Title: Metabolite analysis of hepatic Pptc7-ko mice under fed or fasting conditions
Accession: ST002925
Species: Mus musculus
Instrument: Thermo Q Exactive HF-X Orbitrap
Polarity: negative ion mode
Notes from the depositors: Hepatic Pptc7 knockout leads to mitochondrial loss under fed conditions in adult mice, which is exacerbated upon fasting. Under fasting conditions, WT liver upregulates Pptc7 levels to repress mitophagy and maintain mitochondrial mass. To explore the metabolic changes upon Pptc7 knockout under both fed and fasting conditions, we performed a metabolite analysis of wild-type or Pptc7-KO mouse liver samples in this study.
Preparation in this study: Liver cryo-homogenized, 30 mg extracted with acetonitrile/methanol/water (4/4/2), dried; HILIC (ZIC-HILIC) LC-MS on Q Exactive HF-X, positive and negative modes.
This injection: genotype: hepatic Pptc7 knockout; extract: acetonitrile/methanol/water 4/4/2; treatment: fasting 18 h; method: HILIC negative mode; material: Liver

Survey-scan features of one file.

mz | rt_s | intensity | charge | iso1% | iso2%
116.0244 | 568 | 1.8e6 | - | - | -
269.0752 | 568 | 1.1e6 | - | - | -
145.0608 | 568 | 7.5e5 | - | - | -
140.9842 | 568 | 6.9e5 | - | - | -
114.9352 | 569 | 8.7e5 | - | - | -
128.0707 | 570 | 2.9e6 | 1 | 7 | -
111.0077 | 570 | 7.9e5 | - | - | -
145.0133 | 571 | 9.2e5 | - | - | -
119.9459 | 572 | 8.8e5 | - | - | -
141.0475 | 572 | 6.8e5 | - | - | -
114.9352 | 573 | 1.0e6 | - | - | -
203.0667 | 573 | 7.9e5 | - | - | -
116.0243 | 574 | 1.9e6 | - | - | -
101.0233 | 574 | 1.5e6 | - | - | -
99.0077 | 574 | 1.0e6 | - | - | -
141.0457 | 574 | 7.0e5 | - | - | -
131.0815 | 575 | 7.1e5 | - | - | -
173.0922 | 576 | 2.7e6 | 1 | 7 | -
127.0002 | 576 | 1.4e6 | 1 | 6 | -
148.9692 | 576 | 9.2e5 | - | - | -
298.1017 | 576 | 6.3e5 | - | - | -
167.9308 | 576 | 1.4e6 | - | - | -
173.0559 | 577 | 3.2e6 | - | - | -
140.9854 | 577 | 8.8e5 | - | - | -
116.0244 | 578 | 1.6e6 | - | - | -
254.9606 | 578 | 8.4e5 | - | - | -
196.0720 | 579 | 2.9e6 | 1 | 9 | -
292.9456 | 580 | 2.3e6 | - | - | -
370.8683 | 580 | 2.1e6 | 1 | 27 | -
311.9013 | 580 | 7.5e5 | - | - | -
430.8350 | 580 | 6.4e5 | - | - | -
116.9275 | 581 | 1.7e6 | - | - | -
116.0244 | 581 | 1.7e6 | - | - | -
453.1116 | 582 | 6.0e5 | - | - | -
348.0867 | 583 | 1.3e6 | 1 | 13 | -
495.1190 | 583 | 6.3e5 | 1 | 15 | -
376.1180 | 583 | 5.9e5 | 1 | 15 | -
99.0077 | 586 | 1.5e6 | - | - | -
220.0069 | 586 | 1.4e6 | - | - | -
112.9869 | 586 | 1.4e6 | - | - | -
196.0584 | 586 | 1.3e6 | 1 | 10 | -
111.0077 | 586 | 1.2e6 | - | - | -
151.0173 | 587 | 3.9e6 | 1 | 3 | 5
537.6648 | 587 | 6.4e5 | 2 | 52 | -
166.0535 | 587 | 6.0e5 | - | - | -
84.9501 | 587 | 1.8e6 | - | - | -
207.0504 | 587 | 1.3e6 | - | - | -
88.0393 | 587 | 1.3e6 | - | - | -
525.6640 | 588 | 5.2e6 | 2 | 45 | -
290.9448 | 588 | 2.2e6 | 1 | 15 | -
103.0583 | 588 | 1.5e6 | - | - | -
129.0183 | 588 | 1.5e6 | - | - | -
102.0186 | 588 | 6.7e5 | - | - | -
524.6560 | 588 | 4.1e6 | 2 | 48 | -
99.0076 | 588 | 1.4e6 | - | - | -
507.6644 | 588 | 6.7e5 | 2 | 42 | -
512.6565 | 589 | 5.1e6 | 2 | 45 | -
184.0582 | 589 | 2.0e6 | 1 | 13 | -
71.0127 | 589 | 1.4e6 | - | - | -
274.9498 | 589 | 1.2e6 | - | - | -
174.0162 | 589 | 7.2e5 | - | - | -
511.6480 | 590 | 2.7e6 | 2 | 42 | -
84.9501 | 590 | 2.1e6 | - | - | -
351.0565 | 590 | 1.6e6 | - | - | -
253.0017 | 590 | 1.4e6 | - | - | -
113.0234 | 590 | 1.1e6 | - | - | -
198.0430 | 590 | 9.3e5 | - | - | -
134.8641 | 590 | 9.1e5 | - | - | -
494.6570 | 590 | 6.5e5 | 2 | 54 | -
85.0284 | 590 | 6.2e5 | - | - | -
257.0276 | 590 | 6.0e5 | - | - | -
260.0449 | 590 | 6.8e5 | - | - | -
498.6410 | 591 | 3.1e6 | 2 | 42 | -
116.0706 | 591 | 2.4e6 | - | - | -
510.6397 | 591 | 6.9e5 | 2 | 52 | -
175.1722 | 592 | 4.7e6 | 1 | 6 | -
174.9800 | 592 | 1.9e6 | - | - | -
116.0243 | 592 | 1.7e6 | - | - | -
140.9072 | 592 | 1.4e6 | - | - | -
497.6327 | 592 | 1.3e6 | 2 | 47 | -
136.9902 | 592 | 1.2e6 | - | - | -
154.8754 | 592 | 8.3e5 | - | - | -
141.1231 | 592 | 8.3e5 | - | - | -
114.9352 | 592 | 2.0e6 | - | - | -
260.0021 | 592 | 9.1e5 | 1 | 18 | -
217.1075 | 592 | 6.4e5 | - | - | -
116.9334 | 593 | 9.3e5 | - | - | -
485.6336 | 593 | 3.6e6 | 2 | 39 | -
473.6335 | 594 | 3.9e6 | 2 | 35 | -
175.0685 | 594 | 8.3e5 | - | - | -
484.6253 | 594 | 8.2e5 | - | - | -
371.0826 | 594 | 8.1e5 | - | - | -
155.9459 | 594 | 6.8e5 | - | - | -
472.6257 | 595 | 3.3e6 | 2 | 39 | -
259.1296 | 595 | 9.7e5 | - | - | -
167.9309 | 596 | 1.1e6 | - | - | -
116.0243 | 597 | 1.5e6 | - | - | -
140.9074 | 597 | 1.3e6 | - | - | -
154.8758 | 597 | 8.6e5 | - | - | -
277.0537 | 597 | 7.2e5 | - | - | -
85.0033 | 597 | 7.1e5 | - | - | -
435.0659 | 597 | 7.0e5 | - | - | -
245.0427 | 597 | 5.6e6 | - | - | -
459.6180 | 597 | 3.0e6 | 2 | 38 | -
392.9072 | 597 | 7.0e5 | - | - | -
233.9776 | 597 | 6.4e5 | - | - | -
158.9382 | 598 | 3.0e6 | 1 | 3 | 4
177.0396 | 598 | 1.2e6 | - | - | -
230.9963 | 598 | 1.2e6 | - | - | -
413.0910 | 598 | 1.0e6 | 1 | 16 | -
237.9498 | 598 | 9.9e5 | - | - | -
295.9200 | 598 | 7.0e5 | - | - | -
784.1503 | 598 | 5.8e6 | 1 | 34 | 8
134.8936 | 598 | 4.8e6 | - | - | -
159.0289 | 598 | 3.8e6 | 1 | 5 | -
173.9566 | 598 | 3.3e6 | 1 | 16 | -
84.9501 | 598 | 2.8e6 | - | - | -
272.8830 | 598 | 2.5e6 | - | - | -
391.5710 | 598 | 2.4e6 | 2 | 42 | -
136.8906 | 598 | 1.6e6 | - | - | -
116.0243 | 598 | 1.4e6 | - | - | -
195.9050 | 598 | 1.2e6 | 1 | 9 | -
161.9127 | 598 | 1.1e6 | - | - | -
96.9751 | 598 | 1.0e6 | - | - | -
117.9276 | 598 | 8.9e5 | - | - | -
272.1138 | 598 | 6.8e5 | - | - | -
446.9932 | 598 | 5.9e5 | 1 | 25 | -
586.0956 | 599 | 5.4e6 | 1 | 19 | 4
314.9297 | 599 | 1.9e6 | - | - | -
210.9309 | 599 | 1.7e6 | - | - | -
236.9526 | 599 | 1.4e6 | 1 | 21 | -
191.0190 | 599 | 1.1e6 | - | - | -
806.1322 | 599 | 1.0e6 | 1 | 36 | -
147.0288 | 599 | 8.6e5 | - | - | -
186.0401 | 599 | 8.0e5 | - | - | -
140.9853 | 599 | 7.0e5 | - | - | -
181.0281 | 599 | 1.6e6 | - | - | -
315.9268 | 599 | 1.1e6 | - | - | -
458.6102 | 599 | 1.0e6 | 2 | 34 | -
608.0778 | 599 | 7.7e5 | - | - | -
373.8971 | 599 | 6.7e5 | - | - | -
362.1024 | 599 | 6.1e5 | - | - | -
232.9786 | 600 | 5.5e6 | - | - | -
292.8912 | 600 | 3.9e6 | - | - | -
391.9080 | 600 | 3.2e6 | - | - | -
233.9237 | 600 | 1.9e6 | - | - | -
187.1080 | 600 | 1.6e6 | 1 | 9 | -
430.8351 | 600 | 7.3e5 | 1 | 33 | 22
288.9086 | 600 | 6.1e5 | - | - | -
312.8983 | 600 | 5.9e5 | - | - | -
208.9339 | 601 | 4.1e6 | - | - | -
310.9017 | 601 | 4.0e6 | - | - | -
370.8683 | 601 | 2.7e6 | 1 | 25 | 17
174.9538 | 601 | 2.5e6 | - | - | -
286.9117 | 601 | 1.5e6 | - | - | -
234.9210 | 601 | 1.5e6 | - | - | -
336.8983 | 601 | 1.2e6 | - | - | -
144.0657 | 601 | 8.2e5 | - | - | -
293.8907 | 601 | 8.0e5 | - | - | -
311.9013 | 601 | 7.7e5 | - | - | -
469.8850 | 601 | 7.6e5 | - | - | -
116.0245 | 601 | 1.5e6 | - | - | -
208.9844 | 602 | 2.3e6 | - | - | -
87.0077 | 602 | 1.4e6 | - | - | -
91.0291 | 602 | 1.3e6 | - | - | -
135.9441 | 602 | 1.1e6 | - | - | -
375.9496 | 602 | 4.0e6 | 1 | 16 | 16
241.0114 | 602 | 2.2e6 | - | - | -
445.6021 | 602 | 2.0e6 | 2 | 38 | -
453.9269 | 602 | 1.8e6 | 1 | 13 | 18
366.0795 | 602 | 1.6e6 | 1 | 18 | -
151.0117 | 602 | 1.2e6 | - | - | -
531.9035 | 602 | 6.1e5 | - | - | -
297.9722 | 603 | 3.7e6 | - | - | -
303.0323 | 603 | 1.7e6 | - | - | -
320.0653 | 603 | 8.4e5 | - | - | -
193.0347 | 603 | 8.1e5 | - | - | -
206.0098 | 604 | 5.6e6 | 1 | 5 | -
305.0810 | 604 | 1.7e6 | - | - | -
281.9962 | 604 | 1.2e6 | - | - | -
419.9565 | 604 | 7.5e5 | - | - | -
401.9462 | 604 | 6.0e5 | - | - | -
165.0395 | 605 | 1.9e6 | - | - | -
181.0281 | 605 | 1.7e6 | - | - | -
228.0873 | 605 | 1.1e6 | - | - | -
123.6676 | 605 | 1.0e6 | - | - | -
124.3465 | 605 | 9.9e5 | - | - | -
272.9995 | 605 | 1.3e6 | - | - | -
466.1231 | 605 | 1.3e6 | - | - | -
286.9776 | 605 | 9.4e5 | - | - | -
80.9557 | 605 | 8.1e5 | - | - | -
355.1175 | 605 | 7.3e5 | - | - | -
223.9321 | 606 | 1.3e6 | - | - | -
374.0362 | 606 | 1.2e6 | - | - | -
250.0190 | 606 | 1.2e6 | - | - | -
253.0561 | 606 | 6.6e5 | - | - | -
411.9830 | 606 | 6.5e5 | - | - | -
81.9521 | 607 | 4.2e6 | - | - | -
124.3445 | 607 | 1.8e6 | - | - | -
123.6691 | 607 | 1.8e6 | - | - | -
129.0184 | 607 | 1.6e6 | - | - | -
111.9461 | 607 | 6.5e5 | - | - | -
106.9798 | 607 | 2.7e6 | - | - | -
124.4177 | 607 | 1.6e6 | - | - | -
80.9642 | 607 | 1.5e6 | - | - | -
248.7666 | 607 | 1.3e6 | - | - | -
125.9101 | 607 | 1.1e6 | - | - | -
123.3033 | 607 | 8.0e5 | - | - | -
249.2734 | 607 | 7.9e5 | - | - | -
81.9605 | 607 | 7.5e5 | - | - | -
85.0284 | 607 | 6.9e5 | - | - | -
126.0928 | 607 | 6.8e5 | - | - | -
749.0804 | 608 | 4.8e6 | 1 | 24 | 36
874.0950 | 608 | 3.7e6 | 1 | 34 | 31
521.0328 | 608 | 1.2e6 | - | - | -
187.0023 | 608 | 1.2e6 | - | - | -
999.1085 | 608 | 9.9e5 | - | - | -
128.0064 | 608 | 7.7e5 | - | - | -
330.1303 | 608 | 5.4e6 | 1 | 12 | -
150.0220 | 608 | 4.2e6 | - | - | -
473.1009 | 608 | 1.3e6 | - | - | -
123.3701 | 608 | 9.7e5 | - | - | -
455.1446 | 608 | 9.3e5 | - | - | -
124.6478 | 608 | 7.1e5 | - | - | -
272.0074 | 608 | 6.8e5 | - | - | -
123.3022 | 608 | 6.8e5 | - | - | -
124.7167 | 608 | 6.6e5 | - | - | -
702.1671 | 608 | 6.2e5 | - | - | -
433.1130 | 608 | 6.0e5 | - | - | -
452.1374 | 609 | 5.0e6 | 1 | 12 | 9
119.9749 | 609 | 1.6e6 | - | - | -
114.9350 | 609 | 1.1e6 | - | - | -
133.0133 | 609 | 1.1e6 | - | - | -
217.0710 | 609 | 9.1e5 | - | - | -
124.4179 | 609 | 7.8e5 | - | - | -
103.0026 | 610 | 1.7e6 | - | - | -
411.0743 | 610 | 1.4e6 | - | - | -
431.5862 | 610 | 1.3e6 | 2 | 40 | -
91.0291 | 610 | 1.0e6 | - | - | -
125.8991 | 610 | 8.1e5 | - | - | -
131.0340 | 611 | 2.7e6 | 1 | 5 | -
433.0565 | 611 | 1.1e6 | - | - | -
135.9700 | 611 | 1.1e6 | - | - | -
262.1293 | 611 | 8.9e5 | - | - | -
508.1283 | 611 | 8.0e5 | 1 | 23 | -
202.1077 | 611 | 7.6e5 | - | - | -
158.1177 | 611 | 7.2e5 | - | - | -
236.0042 | 611 | 6.9e5 | - | - | -
116.0706 | 611 | 3.3e6 | - | - | -
158.9382 | 611 | 2.4e6 | - | - | -
254.0150 | 611 | 2.4e6 | - | - | -
136.8906 | 611 | 1.8e6 | - | - | -
161.9127 | 611 | 1.2e6 | - | - | -
142.9976 | 611 | 6.1e5 | - | - | -
134.8936 | 612 | 5.6e6 | - | - | -
135.9441 | 612 | 9.9e5 | - | - | -
135.8938 | 612 | 6.3e5 | - | - | -
146.0813 | 612 | 6.2e5 | - | - | -
365.1351 | 612 | 1.6e6 | 1 | 22 | -
103.0390 | 612 | 1.5e6 | - | - | -
594.0619 | 612 | 1.4e6 | 1 | 17 | -
91.0291 | 612 | 1.2e6 | - | - | -
117.9277 | 612 | 8.1e5 | - | - | -
248.9729 | 612 | 7.7e5 | - | - | -
577.6886 | 613 | 1.2e6 | 2 | 58 | -
368.0629 | 613 | 1.2e6 | 1 | 12 | -
375.9495 | 613 | 1.1e6 | 1 | 19 | -
241.0114 | 613 | 1.1e6 | - | - | -
446.1097 | 613 | 7.2e5 | 1 | 16 | -
285.7464 | 613 | 6.3e5 | - | - | -
154.8756 | 613 | 6.1e5 | - | - | -
127.0002 | 613 | 6.0e5 | - | - | -
201.0248 | 614 | 2.0e6 | - | - | -
143.9904 | 614 | 6.7e5 | - | - | -
208.9844 | 614 | 1.4e6 | - | - | -
238.0386 | 614 | 6.8e5 | - | - | -
424.5789 | 615 | 5.4e6 | 2 | 27 | -
391.9080 | 615 | 3.2e6 | 1 | 21 | 15
142.0193 | 615 | 2.4e6 | - | - | -
233.9237 | 615 | 2.2e6 | - | - | -
558.0640 | 615 | 1.5e6 | 1 | 18 | -
540.0535 | 615 | 8.9e5 | 1 | 14 | -
430.8351 | 615 | 8.7e5 | 1 | 33 | 23
167.9309 | 615 | 8.3e5 | - | - | -
469.8850 | 615 | 7.4e5 | 1 | 28 | 17
212.0534 | 616 | 6.9e5 | - | - | -
246.0227 | 616 | 6.6e5 | - | - | -
154.8758 | 617 | 6.1e5 | - | - | -
193.0346 | 617 | 3.3e6 | - | - | -
370.0685 | 617 | 7.9e5 | - | - | -
306.0762 | 618 | 1.5e6 | 1 | 10 | -
168.9804 | 618 | 1.2e6 | - | - | -
136.0064 | 618 | 2.4e6 | 1 | 5 | -
245.1139 | 618 | 1.3e6 | 1 | 11 | -
217.9793 | 618 | 9.6e5 | - | - | -
97.0284 | 618 | 6.5e5 | - | - | -
99.0441 | 619 | 5.7e6 | 1 | 5 | -
258.9549 | 619 | 5.4e6 | 1 | 11 | -
686.0994 | 619 | 2.4e6 | 1 | 27 | -
331.5549 | 619 | 1.7e6 | 2 | 27 | -
133.0132 | 619 | 1.6e6 | - | - | -
260.9704 | 619 | 1.5e6 | - | - | -
173.0923 | 619 | 1.4e6 | - | - | -
71.0127 | 619 | 1.1e6 | - | - | -
214.9643 | 619 | 9.6e5 | - | - | -
192.9107 | 619 | 6.0e5 | - | - | -
272.8830 | 619 | 3.0e6 | - | - | -
376.1358 | 619 | 2.5e6 | 1 | 16 | -
87.0441 | 619 | 2.2e6 | 1 | 5 | -
265.0827 | 619 | 2.2e6 | 1 | 13 | -
195.9051 | 619 | 1.8e6 | 1 | 11 | -
267.0719 | 619 | 1.5e6 | 1 | 11 | -
127.0502 | 619 | 9.4e5 | - | - | -
199.0969 | 619 | 6.7e5 | - | - | -
74.0236 | 620 | 3.5e6 | - | - | -
216.0871 | 620 | 2.1e6 | 1 | 9 | -
181.0110 | 620 | 2.0e6 | - | - | -
200.0533 | 620 | 1.5e6 | - | - | -
244.0070 | 620 | 9.6e5 | - | - | -
410.9722 | 620 | 8.6e5 | 1 | 17 | -
428.5617 | 620 | 8.0e5 | - | - | -
273.8829 | 620 | 7.7e5 | - | - | -
239.9612 | 620 | 6.6e5 | - | - | -
350.8603 | 620 | 6.2e5 | - | - | -
292.0159 | 620 | 1.6e6 | 1 | 12 | -
168.9626 | 620 | 6.1e5 | - | - | -
280.0283 | 622 | 1.1e6 | - | - | -
167.9309 | 622 | 8.9e5 | - | - | -
170.0426 | 623 | 1.5e6 | - | - | -
184.0275 | 623 | 8.1e5 | - | - | -
131.0452 | 623 | 7.8e5 | - | - | -
89.0426 | 623 | 1.8e6 | - | - | -
91.0291 | 623 | 1.3e6 | - | - | -
262.0054 | 623 | 7.3e5 | - | - | -
295.9199 | 623 | 6.9e5 | - | - | -
315.9268 | 624 | 1.4e6 | - | - | -
351.0566 | 624 | 1.1e6 | 1 | 15 | -
123.9010 | 624 | 1.1e6 | - | - | -
469.8850 | 624 | 8.4e5 | 1 | 24 | 18
288.9086 | 624 | 8.1e5 | - | - | -
373.8972 | 624 | 6.9e5 | - | - | -
292.8913 | 624 | 5.1e6 | - | - | -
208.9340 | 624 | 4.8e6 | - | - | -
391.9080 | 624 | 4.0e6 | 1 | 22 | 14
370.8684 | 624 | 3.4e6 | 1 | 25 | 18
286.9117 | 624 | 2.0e6 | - | - | -
128.0342 | 624 | 1.5e6 | - | - | -
145.0497 | 624 | 1.3e6 | - | - | -
311.9013 | 624 | 1.0e6 | - | - | -
293.8907 | 624 | 9.9e5 | - | - | -
159.0653 | 624 | 9.8e5 | 1 | 8 | -
430.8350 | 624 | 9.6e5 | 1 | 34 | 25
312.8983 | 624 | 7.8e5 | - | - | -
294.8878 | 624 | 7.0e5 | - | - | -
156.9433 | 624 | 6.3e5 | - | - | -
254.9607 | 624 | 6.2e5 | - | - | -
233.9777 | 624 | 6.0e5 | - | - | -
310.9018 | 625 | 4.9e6 | - | - | -
234.9210 | 625 | 1.7e6 | - | - | -
210.9310 | 626 | 1.8e6 | - | - | -
157.0134 | 626 | 9.2e5 | - | - | -
292.9456 | 626 | 2.3e6 | - | - | -
314.9300 | 626 | 2.2e6 | - | - | -
336.8983 | 626 | 1.9e6 | - | - | -
410.5631 | 626 | 1.2e6 | 2 | 27 | -
187.0604 | 626 | 1.1e6 | 1 | 10 | -
324.0933 | 627 | 5.5e6 | 1 | 12 | 2
320.0918 | 627 | 4.6e6 | 1 | 13 | 4
236.9526 | 627 | 1.8e6 | - | - | -
404.1042 | 627 | 1.5e6 | 1 | 14 | -
237.9498 | 627 | 1.4e6 | - | - | -
189.0761 | 627 | 1.1e6 | - | - | -
347.1027 | 627 | 9.3e5 | 1 | 17 | -
244.0822 | 627 | 8.0e5 | - | - | -
270.0651 | 627 | 7.3e5 | - | - | -
212.0646 | 628 | 2.4e6 | 1 | 7 | 6
304.0271 | 628 | 1.8e6 | 1 | 11 | 9
123.9010 | 628 | 1.3e6 | - | - | -
226.0495 | 628 | 6.0e5 | - | - | -
283.1133 | 628 | 1.3e6 | - | - | -
295.0965 | 628 | 1.1e6 | - | - | -
154.9647 | 629 | 1.9e6 | - | - | -
96.0444 | 629 | 6.6e5 | - | - | -
114.9352 | 629 | 1.2e6 | - | - | -
184.0608 | 629 | 1.0e6 | - | - | -
142.0500 | 630 | 4.7e6 | 1 | 7 | -
265.0674 | 630 | 4.2e6 | 1 | 8 | -
116.0706 | 630 | 3.9e6 | - | - | -
112.0505 | 630 | 3.2e6 | 1 | 6 | -
133.0132 | 630 | 2.6e6 | - | - | -
140.0707 | 630 | 2.3e6 | - | - | -
152.9854 | 630 | 2.2e6 | - | - | -
114.0914 | 630 | 1.4e6 | - | - | -
228.9961 | 630 | 1.2e6 | - | - | -
454.0143 | 630 | 9.0e5 | - | - | -
157.0107 | 630 | 7.9e5 | - | - | -
72.9920 | 630 | 6.8e5 | - | - | -
376.0371 | 630 | 6.0e5 | - | - | -
207.0138 | 630 | 5.9e6 | 1 | 8 | -
224.0535 | 630 | 2.5e6 | 1 | 9 | -
